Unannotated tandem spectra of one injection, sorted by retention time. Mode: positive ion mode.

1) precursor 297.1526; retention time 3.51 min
[
[133.068] 23
[151.081] 20
[172.116] 22
[206.078] 20
[210.086] 20
[211.075] 100
[211.105] 20
[212.076] 32
[213.096] 22
[219.088] 21
[236.099] 34
[241.090] 52
[255.094] 21
[276.087] 22
[279.138] 38
[279.201] 25
[280.172] 21
[285.074] 25
]

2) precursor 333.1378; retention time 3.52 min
[
[113.105] 11
[123.046] 11
[123.079] 11
[137.060] 73
[167.071] 100
[168.079] 16
[183.088] 14
[183.114] 11
[192.013] 13
[205.156] 14
[222.058] 13
[271.097] 13
[272.097] 12
[283.091] 11
[289.124] 11
[303.125] 12
[304.091] 12
[331.155] 16
]

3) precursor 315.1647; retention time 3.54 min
[
[98.073] 39
[107.050] 48
[147.050] 43
[179.108] 40
[186.097] 42
[191.140] 42
[201.063] 40
[211.074] 85
[212.081] 100
[225.083] 43
[241.089] 47
[255.107] 39
[279.141] 77
[284.140] 50
[296.031] 41
[297.147] 62
[303.106] 40
[313.110] 52
]

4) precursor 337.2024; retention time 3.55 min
[
[113.064] 12
[123.044] 17
[131.085] 12
[169.085] 12
[179.070] 14
[181.079] 11
[191.107] 12
[224.032] 13
[255.103] 13
[306.124] 13
[319.191] 22
[320.188] 17
[325.812] 13
[328.177] 11
[328.876] 12
[334.134] 12
[335.178] 47
[337.199] 100
]

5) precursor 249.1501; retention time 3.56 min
[
[121.104] 8
[140.085] 9
[147.142] 8
[156.127] 8
[158.965] 8
[179.060] 9
[189.104] 8
[189.126] 16
[202.058] 9
[208.008] 8
[209.110] 9
[212.078] 9
[215.097] 9
[223.050] 11
[231.265] 10
[232.168] 9
[237.091] 9
[249.148] 100
]

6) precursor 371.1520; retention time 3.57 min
[
[124.048] 74
[157.079] 69
[176.045] 83
[179.108] 68
[207.030] 78
[207.099] 66
[224.050] 78
[251.205] 74
[253.158] 80
[301.099] 84
[325.694] 70
[331.122] 100
[333.196] 66
[337.219] 92
[339.137] 72
[341.086] 67
[369.181] 89
[369.227] 93
]

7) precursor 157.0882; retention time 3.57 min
[
[83.083] 100
[94.074] 54
[97.066] 50
[99.083] 38
[101.021] 53
[101.045] 11
[102.022] 50
[109.069] 5
[111.080] 7
[115.041] 55
[117.096] 50
[138.987] 27
[139.076] 39
[141.095] 29
[145.068] 43
]

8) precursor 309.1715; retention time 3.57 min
[
[117.982] 28
[135.080] 27
[165.024] 26
[182.066] 30
[186.081] 28
[187.138] 25
[195.104] 40
[202.052] 25
[215.106] 25
[228.080] 25
[239.793] 26
[262.095] 25
[273.183] 26
[289.141] 26
[293.158] 25
[293.206] 35
[301.110] 29
[309.168] 100
]

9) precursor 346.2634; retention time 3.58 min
[
[91.051] 9
[97.104] 10
[107.081] 12
[117.047] 13
[125.092] 10
[131.001] 10
[137.063] 10
[137.102] 10
[155.106] 14
[173.073] 10
[173.123] 17
[211.130] 18
[232.161] 15
[238.122] 10
[261.081] 12
[293.219] 13
[311.222] 10
[346.259] 100
]

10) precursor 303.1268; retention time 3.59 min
[
[137.060] 100
[138.062] 35
[141.064] 40
[152.100] 38
[163.074] 38
[179.070] 40
[181.064] 40
[191.103] 38
[232.074] 37
[237.106] 37
[258.118] 36
[263.121] 39
[272.185] 36
[279.064] 37
[285.121] 38
[287.080] 42
[290.082] 51
[294.133] 42
]

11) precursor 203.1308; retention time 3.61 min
[
[97.105] 8
[99.082] 9
[111.118] 23
[119.045] 11
[121.100] 16
[122.103] 9
[123.114] 10
[139.113] 49
[156.018] 10
[159.068] 9
[176.052] 10
[178.121] 10
[185.117] 72
[187.034] 8
[189.005] 8
[193.021] 9
[201.086] 10
[203.129] 100
]

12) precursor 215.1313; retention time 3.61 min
[
[95.086] 31
[106.074] 19
[109.103] 26
[113.056] 16
[113.094] 16
[119.086] 17
[123.079] 36
[151.077] 100
[152.077] 31
[155.105] 24
[169.098] 17
[182.095] 16
[183.068] 16
[185.066] 18
[187.100] 21
[193.103] 18
[197.116] 93
[215.129] 76
]

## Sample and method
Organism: Homo sapiens
Acquired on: maXis
Method: maXis Impact, ESI positive
Extract: ethanol-water (1:1)
Material: phone surface swab
Time: 4 months after first collection (Time2)
Project: Trace detection 10 volunteers 4 months later Time2
